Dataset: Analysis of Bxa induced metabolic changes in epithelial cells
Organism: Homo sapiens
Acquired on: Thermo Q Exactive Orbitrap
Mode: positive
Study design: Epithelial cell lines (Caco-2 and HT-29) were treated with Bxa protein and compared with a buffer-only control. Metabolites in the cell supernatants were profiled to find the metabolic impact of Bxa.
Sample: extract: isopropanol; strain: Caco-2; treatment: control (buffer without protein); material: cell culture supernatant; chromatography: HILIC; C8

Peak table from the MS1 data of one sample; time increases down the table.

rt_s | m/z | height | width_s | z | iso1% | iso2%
114 | 201.112 | 2.2e4 | 3 | - | - | -
114 | 466.411 | 2.1e4 | 2 | - | - | -
114 | 209.117 | 2.1e4 | 4 | - | - | -
114 | 568.333 | 2.1e4 | 2 | - | - | -
114 | 240.196 | 2.0e4 | 1 | - | - | -
114 | 199.096 | 2.0e4 | 3 | - | - | -
114 | 272.222 | 1.9e4 | 2 | - | - | -
114 | 175.148 | 1.9e4 | 2 | - | - | -
114 | 352.306 | 1.9e4 | 2 | - | - | -
114 | 235.118 | 1.6e5 | 2 | 1 | 10 | -
114 | 512.416 | 1.5e5 | 2 | 1 | 24 | -
114 | 183.078 | 1.3e5 | 2 | - | - | -
114 | 556.443 | 1.1e5 | 5 | 1 | 31 | -
114 | 201.233 | 7.3e4 | 2 | - | - | -
114 | 178.086 | 6.0e4 | 3 | - | - | -
114 | 173.201 | 4.9e4 | 2 | - | - | -
114 | 628.500 | 4.4e4 | 5 | 1 | 46 | -
114 | 173.081 | 4.4e4 | 3 | - | - | -
114 | 399.028 | 3.8e4 | 2 | - | - | -
114 | 243.088 | 3.3e4 | 1 | - | - | -
114 | 128.107 | 2.7e4 | 2 | - | - | -
114 | 155.047 | 2.3e4 | 1 | - | - | -
114 | 195.088 | 2.2e4 | 3 | - | - | -
114 | 232.170 | 2.0e4 | 1 | - | - | -
114 | 171.186 | 1.9e4 | 1 | - | - | -
114 | 128.143 | 3.0e4 | 2 | - | - | -
114 | 100.112 | 3.0e4 | 2 | - | - | -
114 | 199.046 | 2.7e4 | 8 | - | - | -
115 | 369.352 | 2.5e4 | 8 | - | - | -
115 | 166.097 | 3.4e4 | 19 | - | - | -
115 | 156.040 | 2.0e4 | 12 | - | - | -
116 | 158.027 | 1.4e5 | 6 | 1 | 6 | 4
116 | 207.159 | 6.2e4 | 10 | - | - | -
116 | 260.165 | 2.6e4 | 11 | - | - | -
116 | 614.484 | 1.8e5 | 5 | 1 | 33 | 6
116 | 600.469 | 1.4e5 | 3 | 1 | 31 | 7
116 | 190.957 | 7.3e4 | 3 | - | - | -
116 | 672.526 | 5.0e4 | 3 | 1 | 47 | -
116 | 392.316 | 3.8e4 | 11 | 1 | 26 | -
116 | 141.000 | 3.8e4 | 7 | - | - | -
116 | 472.556 | 3.1e4 | 10 | - | - | -
116 | 212.074 | 2.3e4 | 8 | - | - | -
116 | 549.065 | 2.2e4 | 9 | - | - | -
116 | 652.516 | 1.8e4 | 10 | - | - | -
117 | 147.931 | 1.3e5 | 3 | - | - | -
117 | 149.931 | 1.2e5 | 3 | - | - | -
117 | 188.958 | 7.9e4 | 3 | - | - | -
117 | 316.285 | 2.6e4 | 12 | 1 | 33 | -
117 | 658.511 | 1.7e5 | 5 | 1 | 36 | 7
117 | 358.332 | 1.3e5 | 11 | - | - | -
117 | 286.274 | 3.5e4 | 10 | - | - | -
118 | 644.495 | 8.9e4 | 7 | 1 | 39 | 9
118 | 702.537 | 6.1e4 | 10 | 1 | 41 | 13
118 | 716.552 | 2.3e4 | 4 | 1 | 64 | -
118 | 608.060 | 2.2e4 | 9 | - | - | -
118 | 720.020 | 1.8e4 | 13 | - | - | -
118 | 732.547 | 1.7e4 | 11 | 1 | 42 | -
118 | 554.058 | 1.8e5 | 10 | - | - | -
118 | 712.069 | 1.1e5 | 11 | - | - | -
118 | 445.056 | 3.8e4 | 10 | - | - | -
118 | 337.052 | 3.3e4 | 10 | - | - | -
118 | 388.255 | 1.9e4 | 17 | - | - | -
118 | 716.026 | 1.9e4 | 14 | - | - | -
118 | 300.202 | 1.7e4 | 23 | - | - | -
118 | 418.554 | 3.8e4 | 10 | - | - | -
118 | 746.563 | 2.5e4 | 11 | 1 | 44 | -
118 | 107.070 | 2.0e4 | 21 | - | - | -
119 | 551.062 | 1.2e5 | 10 | - | - | -
119 | 181.038 | 1.0e5 | 11 | - | - | -
119 | 341.045 | 2.6e4 | 11 | - | - | -
119 | 312.547 | 2.5e4 | 10 | - | - | -
119 | 505.049 | 2.2e4 | 10 | - | - | -
119 | 555.056 | 8.7e4 | 10 | - | - | -
119 | 339.049 | 5.8e4 | 10 | - | - | -
119 | 364.552 | 4.3e4 | 10 | - | - | -
119 | 662.061 | 3.7e4 | 13 | - | - | -
119 | 471.557 | 2.9e4 | 9 | - | - | -
119 | 474.553 | 1.8e4 | 7 | - | - | -
119 | 495.063 | 5.1e4 | 12 | - | - | -
119 | 365.551 | 5.1e4 | 10 | - | - | -
119 | 234.041 | 3.0e4 | 11 | - | - | -
119 | 311.549 | 2.8e4 | 10 | - | - | -
119 | 196.067 | 2.2e4 | 11 | - | - | -
119 | 314.306 | 2.0e4 | 10 | - | - | -
120 | 499.058 | 1.9e5 | 12 | - | - | -
120 | 391.054 | 1.7e5 | 12 | - | - | -
120 | 553.059 | 1.7e5 | 10 | - | - | -
120 | 497.061 | 1.5e5 | 11 | - | - | -
120 | 707.076 | 1.3e5 | 12 | 1 | 8 | -
120 | 605.064 | 7.2e4 | 12 | 1 | 40 | -
120 | 721.056 | 6.8e4 | 13 | - | - | -
120 | 556.055 | 6.5e4 | 11 | - | - | -
120 | 230.047 | 4.8e4 | 11 | - | - | -
120 | 366.549 | 4.3e4 | 10 | - | - | -
120 | 688.521 | 4.0e4 | 11 | - | - | -
120 | 603.067 | 3.9e4 | 14 | - | - | -
120 | 79.229 | 3.2e4 | 12 | - | - | -
120 | 359.335 | 3.0e4 | 12 | - | - | -
120 | 79.008 | 2.7e4 | 11 | - | - | -
120 | 71.037 | 2.7e4 | 9 | - | - | -
